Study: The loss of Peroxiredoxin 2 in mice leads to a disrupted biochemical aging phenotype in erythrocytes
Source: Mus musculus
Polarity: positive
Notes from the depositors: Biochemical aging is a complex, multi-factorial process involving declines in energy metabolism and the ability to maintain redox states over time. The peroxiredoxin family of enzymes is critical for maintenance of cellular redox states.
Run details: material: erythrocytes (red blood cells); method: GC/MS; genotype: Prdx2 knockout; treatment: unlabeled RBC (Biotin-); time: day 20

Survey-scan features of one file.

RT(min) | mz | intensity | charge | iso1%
16.52 | 329.0 | 7.3e4 | - | -
16.53 | 117.0 | 1.1e5 | - | -
16.53 | 328.1 | 9.2e4 | - | -
16.53 | 145.3 | 8.9e4 | - | -
16.53 | 340.0 | 8.8e4 | - | -
16.53 | 339.2 | 7.9e4 | - | -
16.53 | 415.2 | 1.3e5 | - | -
16.53 | 204.0 | 1.2e5 | - | -
16.53 | 115.0 | 6.2e4 | - | -
16.54 | 428.9 | 1.6e5 | - | -
16.54 | 222.2 | 9.0e4 | - | -
16.54 | 149.1 | 7.9e4 | - | -
16.54 | 401.0 | 1.1e5 | - | -
16.54 | 313.1 | 7.0e4 | - | -
16.54 | 131.1 | 7.0e4 | - | -
16.55 | 146.0 | 9.2e4 | - | -
16.55 | 220.4 | 7.8e4 | - | -
16.55 | 134.0 | 7.4e4 | - | -
16.55 | 118.0 | 7.1e4 | - | -
16.55 | 416.2 | 6.7e4 | - | -
16.55 | 315.0 | 6.6e4 | - | -
16.55 | 135.2 | 1.5e5 | - | -
16.55 | 95.5 | 1.1e5 | - | -
16.55 | 295.2 | 1.1e5 | - | -
16.56 | 132.5 | 1.2e5 | - | -
16.56 | 89.1 | 7.9e4 | - | -
16.56 | 399.1 | 7.8e4 | 1 | 44
16.56 | 165.0 | 7.0e4 | - | -
16.56 | 90.9 | 6.2e4 | - | -
16.56 | 326.0 | 1.6e5 | - | -
16.56 | 149.2 | 1.2e5 | - | -
16.56 | 356.2 | 9.5e4 | - | -
16.57 | 205.2 | 1.8e5 | - | -
16.57 | 325.0 | 2.4e5 | - | -
16.58 | 197.1 | 9.3e4 | - | -
16.58 | 69.1 | 7.4e4 | - | -
16.58 | 118.5 | 6.4e4 | - | -
16.58 | 204.3 | 1.2e5 | - | -
16.58 | 429.2 | 2.2e5 | - | -
16.58 | 280.0 | 1.3e5 | - | -
16.58 | 357.2 | 1.1e5 | - | -
16.58 | 95.3 | 9.1e4 | - | -
16.59 | 163.1 | 1.2e5 | - | -
16.59 | 119.1 | 1.1e5 | 1 | 15
16.59 | 209.9 | 6.7e4 | - | -
16.59 | 223.1 | 6.5e4 | - | -
16.60 | 430.4 | 6.7e4 | - | -
16.60 | 268.4 | 8.4e4 | - | -
16.60 | 266.6 | 7.5e4 | - | -
16.60 | 178.1 | 6.9e4 | - | -
16.60 | 97.0 | 8.5e4 | - | -
16.60 | 310.9 | 6.9e4 | - | -
16.60 | 115.1 | 6.8e4 | - | -
16.61 | 190.7 | 2.1e5 | - | -
16.61 | 146.3 | 1.7e5 | - | -
16.61 | 179.0 | 8.3e4 | - | -
16.62 | 328.1 | 9.0e4 | - | -
16.62 | 189.3 | 6.4e4 | - | -
16.62 | 280.3 | 1.9e5 | - | -
16.62 | 77.1 | 8.4e4 | - | -
16.62 | 203.2 | 7.0e4 | - | -
16.62 | 116.9 | 9.1e4 | - | -
16.63 | 148.6 | 1.3e5 | - | -
16.63 | 430.7 | 6.4e4 | 1 | 44
16.63 | 209.2 | 2.9e5 | - | -
16.63 | 249.0 | 1.2e5 | - | -
16.63 | 337.4 | 6.4e4 | - | -
16.64 | 340.4 | 1.3e5 | - | -
16.64 | 96.8 | 7.4e4 | - | -
16.64 | 222.2 | 7.8e4 | - | -
16.65 | 266.1 | 9.2e4 | - | -
16.65 | 355.3 | 1.9e5 | - | -
16.65 | 220.1 | 7.7e4 | - | -
16.65 | 339.2 | 6.6e4 | - | -
16.65 | 71.1 | 6.8e4 | - | -
16.65 | 89.1 | 6.5e4 | - | -
16.66 | 163.0 | 9.2e4 | - | -
16.66 | 354.2 | 6.4e4 | - | -
16.66 | 190.2 | 9.8e4 | - | -
16.66 | 357.1 | 8.1e4 | - | -
16.66 | 279.2 | 6.6e4 | - | -
16.66 | 176.1 | 6.3e4 | - | -
16.67 | 134.2 | 6.3e4 | - | -
16.67 | 253.1 | 1.0e5 | - | -
16.67 | 268.1 | 9.6e4 | - | -
16.67 | 87.3 | 6.8e4 | - | -
16.68 | 284.2 | 9.1e4 | 1 | 25
16.68 | 55.2 | 8.0e4 | - | -
16.68 | 194.4 | 7.0e4 | - | -
16.69 | 430.2 | 1.2e5 | - | -
16.69 | 57.2 | 7.2e4 | - | -
16.69 | 279.5 | 7.1e4 | - | -
16.70 | 340.3 | 1.1e5 | - | -
16.70 | 149.2 | 8.6e4 | - | -
16.70 | 203.5 | 6.5e4 | - | -
16.70 | 146.2 | 1.5e5 | - | -
16.70 | 220.7 | 1.2e5 | - | -
16.70 | 401.1 | 1.0e5 | 1 | 43
16.70 | 219.2 | 8.6e4 | - | -
16.70 | 399.2 | 7.5e4 | - | -
16.71 | 91.0 | 7.2e4 | - | -
16.71 | 197.1 | 1.1e5 | - | -
16.71 | 344.1 | 8.1e4 | - | -
16.71 | 428.4 | 7.1e4 | - | -
16.72 | 430.9 | 6.6e4 | - | -
16.72 | 95.3 | 6.2e4 | - | -
16.72 | 118.7 | 8.6e4 | - | -
16.72 | 134.0 | 7.9e4 | - | -
16.73 | 135.1 | 1.4e5 | - | -
16.73 | 339.9 | 8.8e4 | - | -
16.73 | 115.1 | 7.6e4 | - | -
16.73 | 503.1 | 6.6e4 | - | -
16.73 | 295.1 | 7.3e4 | - | -
16.74 | 279.0 | 7.4e4 | - | -
16.75 | 223.1 | 6.6e4 | - | -
16.75 | 340.3 | 1.4e5 | - | -
16.75 | 195.2 | 6.9e4 | - | -
16.75 | 85.0 | 6.8e4 | - | -
16.75 | 190.0 | 6.3e4 | - | -
16.76 | 354.7 | 8.9e4 | - | -
16.76 | 489.1 | 7.1e4 | - | -
16.76 | 317.0 | 6.3e4 | - | -
16.77 | 148.1 | 1.7e5 | - | -
16.77 | 222.3 | 1.1e5 | - | -
16.77 | 251.1 | 1.0e5 | - | -
16.77 | 132.2 | 6.7e4 | - | -
16.77 | 265.1 | 1.7e5 | - | -
16.77 | 269.1 | 9.5e4 | 1 | 28
16.77 | 416.2 | 7.9e4 | - | -
16.78 | 131.0 | 7.1e4 | - | -
16.78 | 203.5 | 6.7e4 | - | -
16.78 | 134.2 | 8.4e4 | - | -
16.78 | 344.1 | 6.7e4 | - | -
16.78 | 503.2 | 6.3e4 | - | -
16.79 | 220.7 | 1.3e5 | - | -
16.79 | 429.9 | 8.9e4 | - | -
16.80 | 133.1 | 2.7e5 | - | -
16.80 | 71.3 | 6.9e4 | - | -
16.80 | 118.6 | 6.8e4 | - | -
16.80 | 176.2 | 6.7e4 | - | -
16.80 | 190.2 | 6.7e4 | - | -
16.80 | 121.1 | 6.6e4 | - | -
16.81 | 295.1 | 8.6e4 | - | -
16.81 | 264.6 | 1.1e5 | - | -
16.81 | 284.1 | 7.7e4 | - | -
16.82 | 146.4 | 1.4e5 | - | -
16.82 | 277.3 | 7.7e4 | - | -
16.83 | 325.9 | 1.3e5 | - | -
16.83 | 340.4 | 1.9e5 | - | -
16.83 | 283.5 | 7.9e4 | - | -
16.84 | 221.5 | 1.3e5 | - | -
16.84 | 146.1 | 1.1e5 | - | -
16.85 | 356.2 | 1.4e5 | - | -
16.85 | 131.2 | 6.4e4 | - | -
16.86 | 195.1 | 7.8e4 | - | -
16.86 | 278.5 | 9.0e4 | - | -
16.86 | 253.1 | 8.4e4 | - | -
16.86 | 204.3 | 8.3e4 | - | -
16.87 | 415.1 | 1.4e5 | - | -
16.87 | 239.1 | 8.3e4 | - | -
16.87 | 430.9 | 1.0e5 | 1 | 39
16.87 | 401.1 | 9.5e4 | - | -
16.87 | 149.1 | 8.7e4 | - | -
16.87 | 194.1 | 7.4e4 | - | -
16.87 | 344.1 | 7.0e4 | - | -
16.87 | 267.9 | 6.2e4 | - | -
16.88 | 210.2 | 8.9e4 | - | -
16.88 | 145.0 | 8.7e4 | - | -
16.88 | 279.4 | 6.6e4 | - | -
16.88 | 78.2 | 6.2e4 | - | -
16.88 | 430.2 | 1.2e5 | - | -
16.88 | 71.9 | 1.2e5 | - | -
16.89 | 59.1 | 1.4e5 | - | -
16.89 | 340.0 | 9.7e4 | - | -
16.89 | 339.2 | 8.5e4 | - | -
16.89 | 77.1 | 7.3e4 | - | -
16.89 | 264.2 | 6.5e4 | - | -
16.89 | 87.3 | 6.3e4 | - | -
16.89 | 293.2 | 6.3e4 | - | -
16.89 | 284.1 | 7.5e4 | - | -
16.90 | 342.1 | 2.3e5 | - | -
16.90 | 177.1 | 1.3e5 | - | -
16.90 | 222.2 | 7.2e4 | - | -
16.90 | 117.0 | 6.4e4 | - | -
16.90 | 204.6 | 1.3e5 | - | -
16.91 | 119.1 | 1.3e5 | - | -
16.91 | 266.2 | 1.2e5 | - | -
16.91 | 132.5 | 1.1e5 | - | -
16.91 | 269.1 | 6.6e4 | - | -
16.92 | 179.0 | 6.7e4 | - | -
16.92 | 118.4 | 7.9e4 | - | -
16.92 | 239.0 | 6.6e4 | - | -
16.93 | 205.2 | 1.8e5 | - | -
16.93 | 190.2 | 8.8e4 | - | -
16.93 | 329.0 | 7.3e4 | - | -
16.93 | 327.0 | 2.5e5 | - | -
16.93 | 340.6 | 2.4e5 | - | -
16.93 | 279.6 | 1.0e5 | - | -
16.93 | 324.4 | 6.5e4 | - | -
16.94 | 196.5 | 6.6e4 | - | -
